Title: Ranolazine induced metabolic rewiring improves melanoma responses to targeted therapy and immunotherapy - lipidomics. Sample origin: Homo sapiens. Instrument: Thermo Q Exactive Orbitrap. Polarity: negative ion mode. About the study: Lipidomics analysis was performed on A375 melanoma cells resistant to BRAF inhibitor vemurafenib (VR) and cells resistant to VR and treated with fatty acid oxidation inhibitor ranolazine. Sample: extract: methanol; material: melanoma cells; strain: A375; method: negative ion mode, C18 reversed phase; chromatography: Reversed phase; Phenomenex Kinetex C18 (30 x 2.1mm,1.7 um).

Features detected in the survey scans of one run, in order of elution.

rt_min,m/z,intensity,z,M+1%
0.14,237.9164,6.4e3,-,-
0.15,189.0300,6.2e3,-,-
0.15,251.1290,5.1e3,-,-
0.15,271.1555,6.4e3,-,-
0.15,223.1086,6.4e3,-,-
0.16,221.1041,6.9e3,-,-
0.16,202.1081,6.0e3,-,-
0.17,233.1039,6.8e3,-,-
0.17,227.1399,5.8e3,-,-
0.17,164.0457,5.3e3,-,-
0.17,177.0662,8.1e3,-,-
0.17,249.1357,5.9e3,-,-
0.18,255.2219,1.6e4,-,-
0.33,430.9692,1.3e5,-,-
0.37,338.9889,6.0e4,-,-
0.37,184.9849,6.0e4,-,-
0.37,272.8427,6.0e4,-,-
0.37,480.9852,5.4e4,-,-
0.38,173.1035,5.1e4,-,-
0.38,225.9861,3.9e4,-,-
0.39,238.9102,5.9e4,-,-
0.39,307.0804,4.0e4,-,-
0.40,299.0063,5.6e4,-,-
0.40,159.8929,3.8e4,-,-
0.40,463.0123,3.2e4,-,-
0.41,162.8925,5.9e4,-,-
0.41,192.9580,5.4e4,-,-
0.41,160.8917,3.7e4,-,-
0.42,174.8863,2.1e4,-,-
0.43,317.9767,8.2e4,-,-
0.43,398.9820,6.0e4,-,-
0.43,156.8938,3.1e4,-,-
0.43,186.8863,1.8e4,-,-
0.43,365.2674,1.7e4,-,-
0.45,354.0618,2.0e4,-,-
0.45,435.2022,1.4e4,-,-
0.45,255.2462,1.2e4,-,-
0.46,292.9348,1.2e4,-,-
0.46,283.0288,1.9e4,-,-
0.46,540.0538,1.3e4,-,-
0.46,225.1128,9.7e3,-,-
0.46,376.9166,9.2e3,-,-
0.46,139.0389,8.6e3,-,-
0.47,298.9431,5.5e4,-,-
0.47,160.9345,4.2e4,-,-
0.47,235.9782,3.4e4,-,-
0.47,141.0274,1.4e4,-,-
0.48,214.1527,9.9e3,-,-
0.48,141.1904,1.7e4,-,-
0.48,255.2458,1.3e4,-,-
0.48,253.1442,8.8e3,-,-
0.49,182.9496,2.5e4,-,-
0.49,317.1971,1.1e4,-,-
0.50,213.9258,3.5e4,-,-
0.50,189.8633,1.7e4,-,-
0.50,458.9370,1.1e4,-,-
0.50,468.7006,1.1e4,-,-
0.50,135.8936,8.7e4,-,-
0.50,210.9309,6.7e4,-,-
0.50,141.0102,6.7e4,-,-
0.50,176.9351,4.3e4,-,-
0.50,180.8587,4.0e4,-,-
0.50,163.8393,3.3e4,-,-
0.50,565.0480,2.8e4,-,-
0.50,174.8602,2.2e4,-,-
0.50,176.8583,1.8e4,-,-
0.50,182.8608,1.3e4,-,-
0.50,182.8560,1.2e4,-,-
0.50,193.8543,9.3e3,-,-
0.51,165.8364,4.1e4,-,-
0.51,212.9270,3.5e4,-,-
0.51,132.8991,3.3e4,-,-
0.51,177.8592,3.0e4,-,-
0.51,137.8907,2.9e4,-,-
0.51,194.9551,1.8e4,-,-
0.51,150.8886,1.7e4,-,-
0.51,179.8594,1.7e4,-,-
0.51,308.0726,1.4e4,-,-
0.51,188.8653,1.4e4,-,-
0.51,196.8540,1.3e4,-,-
0.51,408.7449,1.2e4,-,-
0.51,272.0891,1.2e4,-,-
0.51,239.0671,9.4e3,-,-
0.51,145.0496,9.4e3,-,-
0.51,167.9385,8.9e3,-,-
0.52,211.9288,1.0e5,-,-
0.52,159.9382,2.0e4,-,-
0.54,140.9828,1.1e4,-,-
0.54,168.0018,7.9e4,-,-
0.54,189.0388,1.6e4,-,-
0.54,259.1553,9.6e3,-,-
0.54,431.3015,7.8e3,-,-
0.56,228.1240,8.1e3,-,-
0.57,242.1842,8.2e3,-,-
0.57,343.1764,8.4e3,-,-
0.58,165.0548,8.9e3,-,-
0.58,191.0821,7.3e3,-,-
0.58,221.0668,6.4e3,-,-
0.58,199.1084,5.8e3,-,-
0.58,282.2443,5.6e3,-,-
0.58,202.1080,5.5e3,-,-
0.58,415.3068,6.9e3,-,-
0.58,158.9881,5.5e3,-,-
0.59,299.1866,7.8e3,-,-
0.59,237.1495,7.4e3,-,-
0.59,174.0012,7.2e3,-,-
0.59,248.9733,6.0e3,-,-
0.60,255.2470,1.5e4,-,-
0.60,255.1352,1.2e4,-,-
0.60,228.1603,8.0e3,-,-
0.60,196.1087,7.0e3,-,-
0.60,226.1447,5.2e3,-,-
0.60,281.2125,6.7e3,-,-
0.60,175.0869,5.5e3,-,-
0.61,185.0925,7.3e3,-,-
0.61,251.2017,6.3e3,-,-
0.61,142.0862,5.2e3,-,-
0.62,143.0703,1.1e5,-,-
0.62,287.1141,7.6e3,-,-
0.62,282.2442,6.1e3,-,-
0.62,247.1195,5.9e3,-,-
0.62,234.9879,5.3e3,-,-
0.62,228.1684,7.7e3,-,-
0.62,209.0928,6.6e3,-,-
0.62,166.0501,6.3e3,-,-
0.62,255.2151,5.9e3,-,-
0.64,205.1090,1.1e4,-,-
0.64,144.1101,9.0e3,-,-
0.64,314.1977,7.7e3,-,-
0.64,297.2799,6.1e3,-,-
0.65,237.9782,9.1e3,-,-
0.65,151.0754,8.0e3,-,-
0.65,146.0812,6.6e3,-,-
0.65,343.2126,6.4e3,-,-
0.66,234.9634,7.8e3,-,-
0.66,130.0579,6.8e3,-,-
0.66,350.9447,1.6e4,-,-
0.66,239.0922,9.9e3,-,-
0.66,256.1998,8.4e3,-,-
0.66,200.9032,8.4e3,-,-
0.66,195.0658,6.7e3,-,-
0.67,154.0500,1.1e4,-,-
0.67,156.1020,1.0e4,-,-
0.67,187.0607,8.6e3,-,-
0.67,320.9136,7.9e3,-,-
0.67,283.2482,7.6e3,-,-
0.67,459.9183,7.5e3,-,-
0.67,403.2710,7.4e3,-,-
0.67,168.0770,7.2e3,-,-
0.68,417.2478,1.9e4,-,-
0.68,237.9739,1.3e4,-,-
0.68,405.2857,1.2e4,-,-
0.68,136.0505,1.1e4,-,-
0.68,228.1238,1.0e4,-,-
0.68,293.1760,9.8e3,-,-
0.68,220.9599,9.3e3,-,-
0.68,303.1453,8.0e3,-,-
0.68,303.2333,7.8e3,-,-
0.68,161.0347,7.6e3,-,-
0.68,213.9079,5.6e4,-,-
0.68,246.9811,1.0e4,-,-
0.68,180.9228,9.5e3,-,-
0.68,161.0711,9.4e3,-,-
0.68,216.9980,9.3e3,-,-
0.68,163.0756,8.9e3,-,-
0.68,152.0819,8.2e3,-,-
0.68,152.0343,7.8e3,-,-
0.69,143.1066,9.5e4,-,-
0.69,491.1930,4.3e4,1,26
0.69,212.9100,3.3e4,-,-
0.69,142.0498,1.3e4,-,-
0.69,191.0820,1.0e4,-,-
0.69,168.9197,9.8e3,-,-
0.69,202.0290,9.7e3,-,-
0.69,285.1709,8.9e3,-,-
0.69,188.1285,7.5e3,-,-
0.69,328.9847,6.9e3,-,-
0.70,336.8879,1.9e4,-,-
0.70,170.0814,1.2e4,-,-
0.70,299.0265,9.0e3,-,-
0.70,313.1662,8.9e3,-,-
0.70,194.9371,7.9e3,-,-
0.70,204.9035,2.0e4,-,-
0.70,239.1651,1.3e4,-,-
0.70,358.8697,1.2e4,-,-
0.70,311.2957,1.1e4,-,-
0.70,136.0392,9.2e3,-,-
0.70,212.1288,8.1e3,-,-
0.70,238.9102,7.9e3,-,-
0.70,250.1559,7.3e3,-,-
0.71,126.0548,1.7e4,-,-
0.71,459.0625,1.6e4,-,-
0.71,271.1917,1.2e4,-,-
0.71,236.9482,1.1e4,-,-
0.71,224.0276,1.0e4,-,-
0.71,221.0666,8.1e3,-,-
0.72,160.9729,1.1e4,-,-
0.72,200.1367,1.0e4,-,-
0.72,237.9785,9.9e3,-,-
0.72,418.1353,2.4e4,-,-
